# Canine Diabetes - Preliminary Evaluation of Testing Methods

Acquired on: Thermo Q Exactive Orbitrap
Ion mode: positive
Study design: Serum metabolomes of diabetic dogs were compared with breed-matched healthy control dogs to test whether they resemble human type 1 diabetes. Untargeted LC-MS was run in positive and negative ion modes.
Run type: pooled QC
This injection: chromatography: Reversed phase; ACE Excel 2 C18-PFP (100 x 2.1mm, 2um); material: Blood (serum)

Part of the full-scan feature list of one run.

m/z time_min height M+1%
267.0831 0.65 1.5e6 7
319.0966 0.65 1.1e6 8
214.0687 0.65 8.6e5 -
162.0847 0.67 1.1e6 -
124.0944 0.67 9.4e5 -
156.0766 0.67 1.1e7 6
193.1162 0.68 7.2e6 7
181.1268 0.68 1.6e6 6
223.0742 0.68 9.0e6 7
241.0304 0.68 7.2e6 7
209.0898 0.68 3.4e6 7
76.0393 0.68 9.9e5 -
197.1005 0.68 9.3e5 -
175.1186 0.69 3.6e7 6
106.0498 0.69 7.4e6 3
159.9689 0.69 3.1e6 -
204.1344 0.69 2.0e6 7
151.5549 0.69 1.7e6 -
154.0576 0.69 1.6e6 11
187.1079 0.69 1.5e6 7
163.0628 0.69 9.7e5 12
292.1971 0.69 8.1e5 13
142.5496 0.69 1.9e6 -
99.5311 0.69 4.5e6 -
88.0232 0.69 2.0e6 -
158.0026 0.69 1.0e6 -
141.9584 0.70 5.9e6 3
182.9848 0.70 2.8e6 6
79.0179 0.70 2.4e6 -
114.5622 0.70 2.4e6 -
110.0712 0.70 9.5e5 7
114.0605 0.70 2.3e7 1
126.0218 0.70 7.1e6 2
227.1132 0.70 7.0e6 10
198.0869 0.70 1.8e6 12
121.0118 0.70 9.0e5 -
170.0921 0.71 5.0e7 7
134.0446 0.71 1.6e7 4
90.5258 0.71 7.0e6 -
88.0393 0.71 8.0e5 -
116.0341 0.71 1.2e6 5
124.0868 0.71 9.8e5 -
158.9611 0.71 7.9e5 -
90.0550 0.71 1.2e7 3
102.0549 0.71 8.1e5 4
120.0654 0.72 1.0e7 -
262.9971 0.72 8.3e6 8
235.0023 0.72 1.7e6 9
281.0077 0.72 1.5e6 9
132.0654 0.72 1.1e7 5
83.0604 0.72 1.3e6 -
74.0601 0.72 8.5e5 -
119.0815 0.74 8.5e5 5
241.1288 0.74 4.2e6 10
148.0602 0.76 7.1e6 6
121.0683 0.76 5.0e6 -
118.0862 0.77 3.3e6 6
172.9561 0.77 9.1e5 -
176.1026 0.77 1.4e7 7
159.0762 0.77 2.8e6 6
125.9861 0.77 4.1e6 -
87.0441 0.79 1.1e6 4
104.0705 0.80 1.7e7 5
143.9966 0.80 2.4e6 -
158.9611 0.83 8.0e5 -
116.0705 0.84 2.8e7 6
140.0680 0.85 1.2e6 5
159.9689 0.86 3.7e6 -
157.0773 0.89 9.4e5 7
135.0954 0.89 2.8e7 4
162.0757 0.89 9.8e6 6
88.0232 0.90 2.7e6 -
141.9584 0.90 6.3e6 3
99.5311 0.90 5.4e6 -
104.0705 0.91 1.1e7 4
227.1245 0.91 3.7e6 8
114.0661 0.91 3.3e7 5
136.0479 0.91 4.0e6 4
249.1064 0.91 3.2e6 8
139.0422 0.95 3.3e6 4
161.0239 0.95 2.2e6 5
140.0680 1.02 1.2e6 6
269.0617 1.02 7.8e6 10
136.0426 1.02 2.3e6 4
118.0862 1.11 2.4e7 6
72.0808 1.11 1.3e6 5
182.9848 1.27 2.9e6 6
70.0125 1.27 8.4e5 -
102.0338 1.28 1.3e6 -
90.5258 1.29 1.1e7 -
81.5206 1.29 8.0e5 -
150.0581 1.38 1.8e7 5
133.0316 1.38 1.6e6 6
129.0520 1.45 1.5e6 4
105.0368 1.58 2.1e6 4
136.9530 1.70 8.6e5 -
79.0179 1.70 3.2e6 -
118.9425 1.72 9.6e5 -
102.9702 1.81 1.7e6 -
84.9597 1.81 1.1e6 -
276.9860 1.85 9.8e5 8
136.5072 1.85 1.1e6 -
145.5126 1.86 7.8e6 -
154.5178 1.86 6.4e6 -
287.9794 1.86 1.1e6 -
166.0258 1.86 1.4e6 -
79.0178 1.87 1.4e6 -
308.5220 1.88 3.5e6 8
212.5089 1.88 1.9e6 31
615.0342 1.88 1.1e6 20
210.0605 1.88 9.9e7 7
193.0339 1.88 2.4e7 7
438.9794 1.88 2.2e6 15
423.0071 1.88 1.2e6 17
145.0225 1.88 8.6e5 -
215.0156 1.89 1.1e8 7
129.0180 1.89 7.7e7 5
147.0285 1.89 3.9e7 6
175.0234 1.89 3.8e7 6
308.0203 1.89 1.9e7 6
157.0129 1.89 1.5e7 7
212.0073 1.89 1.4e7 -
139.0024 1.89 1.2e7 6
238.0914 1.89 8.7e6 9
221.0357 1.89 8.4e6 -
216.0802 1.89 7.7e6 -
407.0424 1.89 6.6e6 14
134.0348 1.89 5.9e6 -
111.0076 1.89 4.6e6 -
311.0303 1.89 4.1e6 7
118.0861 1.89 4.0e6 -
152.0453 1.89 3.2e6 -
181.0434 1.89 3.0e6 -
199.0539 1.89 2.0e6 -
230.9896 1.89 1.5e6 9
409.0187 1.89 1.4e6 15
163.0329 1.89 1.2e6 -
224.0758 1.89 1.0e6 -
413.0626 1.89 1.0e6 9
437.9715 1.89 8.5e5 -
83.0603 1.89 1.5e6 -
157.0203 1.92 2.2e6 -
99.5311 1.94 4.0e6 -
79.0179 2.01 3.1e6 -
88.0232 2.07 2.4e6 -
148.9756 2.08 7.8e5 -
143.9966 2.09 2.2e6 4
159.9688 2.10 3.4e6 3
90.5258 2.10 8.4e6 -
141.9584 2.10 5.0e6 2
182.9848 2.10 2.0e6 -
125.9861 2.11 3.7e6 -
84.9597 2.11 1.2e6 -
120.9807 2.11 8.0e5 -
102.9702 2.12 1.8e6 -
118.9425 2.12 9.9e5 -
136.9530 2.12 8.9e5 -
222.9715 2.18 2.6e6 -
119.5245 2.18 1.7e6 -
132.1017 2.19 2.5e7 7
86.0964 2.19 1.5e6 -
83.0604 2.20 8.2e5 -
194.9768 2.21 1.2e6 -
77.0055 2.21 9.0e5 -
123.0472 2.21 8.8e6 5
140.0737 2.21 6.8e6 4
329.0389 2.21 6.0e6 -
108.0358 2.21 1.4e6 -
191.0217 2.21 1.0e6 -
89.0219 2.21 8.2e5 -
143.0185 2.21 6.6e6 -
142.5224 2.22 5.9e6 -
106.0361 2.22 5.1e6 -
105.0368 2.22 5.7e8 5
269.0448 2.22 1.6e6 10
151.0069 2.22 1.2e6 -
145.0290 2.22 1.2e8 4
142.0207 2.22 6.6e7 1
87.0262 2.22 1.6e7 5
203.0404 2.22 7.0e6 16
299.0060 2.22 5.4e6 -
161.0238 2.22 3.2e6 5
139.0421 2.22 2.2e6 -
160.9940 2.22 1.5e6 -
289.0033 2.22 1.2e6 -
85.0106 2.22 1.1e6 -
289.0508 2.22 9.3e5 8
297.9980 2.22 8.3e5 -
150.0067 2.23 5.0e6 -
179.0043 2.23 9.9e5 -
204.0378 2.23 9.0e5 -
206.9992 2.26 3.5e6 -
101.5141 2.26 1.9e6 -
122.0271 2.26 1.4e6 -
99.0113 2.26 1.1e6 -
110.5192 2.26 1.2e7 -
111.0211 2.27 8.0e5 -
142.1643 2.47 2.6e7 7
141.1581 2.47 3.0e6 -
96.1591 2.47 1.1e6 6
86.0964 2.50 1.3e6 6
138.1218 2.51 5.8e7 0
132.1018 2.51 2.3e7 7
125.9861 2.51 4.2e6 4
91.1131 2.51 3.2e6 -
137.1187 2.51 1.4e6 -
118.9425 2.51 1.2e6 -
141.9584 2.53 5.5e6 -
159.9689 3.02 3.4e6 -
88.0232 3.35 2.8e6 -
188.1008 3.35 1.4e7 3
182.0809 3.35 7.7e6 10
171.0744 3.35 1.1e6 4
136.9530 3.67 1.1e6 -
144.0653 3.78 2.2e6 6
143.9966 4.57 2.4e6 -
102.9702 4.95 2.9e6 -
148.9756 5.01 1.3e6 -
120.9807 5.04 1.3e6 -
130.9651 5.21 9.5e5 -
84.9597 5.32 1.8e6 -
79.0179 5.62 3.4e6 -
182.9848 5.94 2.8e6 6
172.1060 6.25 5.6e7 3
166.0861 6.25 2.8e7 10
126.1007 6.25 6.7e6 2
120.0807 6.25 3.7e6 9
140.0680 6.25 1.4e6 -
99.5311 6.25 7.8e6 -
83.0604 6.25 3.8e6 6
171.1028 6.25 2.3e6 -
189.0551 6.47 8.6e6 6
149.0628 6.47 1.8e6 6
157.0832 6.52 1.0e6 -
194.1171 6.61 1.6e6 -
81.5205 6.62 4.5e6 -
137.0087 6.64 8.2e5 5
217.1041 6.65 8.0e5 10
158.9610 6.72 1.1e6 -
81.5204 6.79 4.9e6 -
135.1013 6.82 1.4e6 7
157.0832 6.82 1.1e6 5
124.5167 6.88 2.1e6 2
136.0246 6.88 2.5e6 1
91.0273 6.88 1.6e6 -
105.0367 6.88 8.0e7 5
98.5121 6.88 5.2e6 -
87.0263 6.88 2.2e6 5
133.0315 6.88 1.3e6 -
89.5067 6.88 1.1e6 -
90.5258 6.89 2.3e7 -
81.5204 6.89 6.0e6 0
234.9941 6.89 2.2e6 8
89.5067 7.01 8.9e5 -
81.5204 7.03 5.9e6 -
114.0912 7.07 1.5e6 8
81.5204 7.08 5.9e6 -
145.0349 7.09 1.3e6 -
70.0125 7.12 1.3e6 -
81.5204 7.14 6.4e6 -
89.5067 7.18 9.8e5 -
81.5204 7.20 6.5e6 0
105.0367 7.27 3.6e6 4
188.5219 7.27 1.5e6 13
314.0895 7.27 1.3e6 12
89.5067 7.31 1.1e6 -
81.5204 7.32 6.6e6 -
150.1275 7.33 2.5e6 11
105.0368 7.35 4.6e6 4
188.5219 7.35 3.4e6 13
314.0896 7.35 2.5e6 12
319.0451 7.35 9.3e5 12
81.5205 7.38 6.9e6 0
205.0323 7.39 1.4e6 7
81.5204 7.42 7.2e6 -
113.0959 7.44 9.8e5 7
89.5067 7.55 1.1e6 -
149.1169 7.57 1.8e6 -
171.0987 7.58 2.5e6 -
81.5204 7.60 7.5e6 -
89.5067 7.60 1.1e6 -
118.0861 7.63 2.6e6 6
132.0770 7.63 1.2e6 7
111.5407 7.63 8.0e5 -
208.1155 7.64 1.9e8 19
191.0890 7.64 4.4e7 14
205.0971 7.64 3.1e7 12
188.0703 7.64 7.9e6 11
207.1096 7.64 5.8e6 -
230.0972 7.64 3.9e6 15
162.1102 7.64 1.4e6 9
190.0828 7.64 1.4e6 -
83.0603 7.64 1.1e7 5
111.0390 7.64 8.9e6 -
81.5204 7.65 6.6e6 -
140.0679 7.66 2.0e6 5
130.1588 7.81 1.1e6 9
249.0582 7.84 2.4e6 9
89.5067 7.85 1.2e6 -
81.5204 7.85 9.3e6 -
198.1060 7.88 3.8e7 8
180.0698 7.88 2.2e6 15
89.5067 7.90 1.2e6 -
216.1378 7.93 9.4e5 17
220.1154 8.10 3.4e6 14
217.0966 8.10 8.2e5 13
89.5067 8.17 1.3e6 -
234.1310 8.24 2.8e6 16
231.1122 8.24 8.3e5 15
89.5067 8.24 1.2e6 -
89.5067 8.26 1.2e6 -
89.5067 8.30 1.2e6 -
89.5067 8.35 1.3e6 -
89.5067 8.40 1.3e6 -
109.1012 8.44 4.1e6 9
127.1116 8.44 1.9e6 10
89.5067 8.47 1.3e6 -
116.0341 8.51 1.9e6 5
132.0291 8.51 1.8e6 5
88.0393 8.51 1.4e6 3
160.0237 8.51 1.3e6 6
134.0446 8.52 3.9e7 5
149.5207 8.52 1.2e7 -
178.0342 8.52 7.5e6 6
138.0128 8.52 2.9e6 -
197.0077 8.52 1.9e6 4
256.0785 8.52 1.6e6 10
129.0075 8.52 1.5e6 -
150.0226 8.52 1.2e6 -
127.5259 8.52 9.7e5 -
89.5066 8.54 1.4e6 -
245.1278 8.54 1.3e6 15
89.5067 8.57 1.3e6 -
89.5067 8.59 1.3e6 -
139.0177 8.63 7.9e5 -
167.0828 8.68 1.2e7 7
189.0647 8.68 1.1e6 9
89.5067 8.71 1.3e6 -
89.5067 8.72 1.3e6 -
89.5067 8.75 1.3e6 -
163.1325 8.77 1.1e7 9
185.1144 8.77 1.0e7 9
180.1590 8.77 1.3e6 9
107.0702 8.77 1.3e6 5
89.5067 8.89 1.3e6 -
239.0883 8.92 1.5e6 11
89.5067 9.07 1.3e6 -
89.5066 9.10 1.4e6 -
89.5066 9.14 1.4e6 -
167.0124 9.15 5.8e6 -
89.5066 9.16 1.4e6 -
89.5066 9.18 1.4e6 -
155.0594 9.22 1.5e6 14
89.5067 9.27 1.4e6 -
89.5066 9.29 1.5e6 -
89.5066 9.31 1.3e6 -
183.0777 9.32 8.4e5 6
208.1538 9.34 1.0e6 8
191.1273 9.35 3.7e6 10
213.1092 9.35 3.2e6 10
101.0599 9.35 1.4e6 -
89.5066 9.36 1.3e6 -
89.5066 9.37 1.4e6 -
89.5066 9.41 1.4e6 -
81.5204 9.54 1.1e7 -
104.0301 9.54 1.7e6 -
89.5066 9.54 1.4e6 -
102.0338 9.54 6.6e7 -
102.5351 9.54 5.6e6 -
89.5066 9.56 1.4e6 -
89.5066 9.60 1.4e6 -
110.5217 9.66 1.0e6 -
89.5066 9.68 1.3e6 -
89.5066 9.69 1.4e6 -
89.5066 9.75 1.4e6 -
233.0778 9.76 8.9e5 14
89.5066 9.77 1.3e6 -
89.5066 9.83 1.4e6 -
89.5066 9.87 1.4e6 -
89.5066 9.90 1.5e6 -
89.5066 9.93 1.4e6 -
70.0125 9.93 8.6e5 -
89.5066 9.96 1.3e6 -
89.5066 9.99 1.4e6 -
89.5066 10.01 1.5e6 -
89.5066 10.07 1.4e6 -
89.5066 10.14 1.3e6 -
89.5066 10.16 1.4e6 -
89.5066 10.21 1.4e6 -
89.5066 10.24 1.3e6 -
70.0125 10.24 8.6e5 -
89.5066 10.27 1.4e6 -
89.5066 10.30 1.4e6 -
89.5066 10.37 1.3e6 -
89.5066 10.41 1.2e6 -
89.5067 10.43 1.3e6 -
89.5066 10.45 1.2e6 -
427.2656 10.47 8.6e5 24
89.5066 10.47 1.2e6 -
244.1901 10.55 1.4e6 14
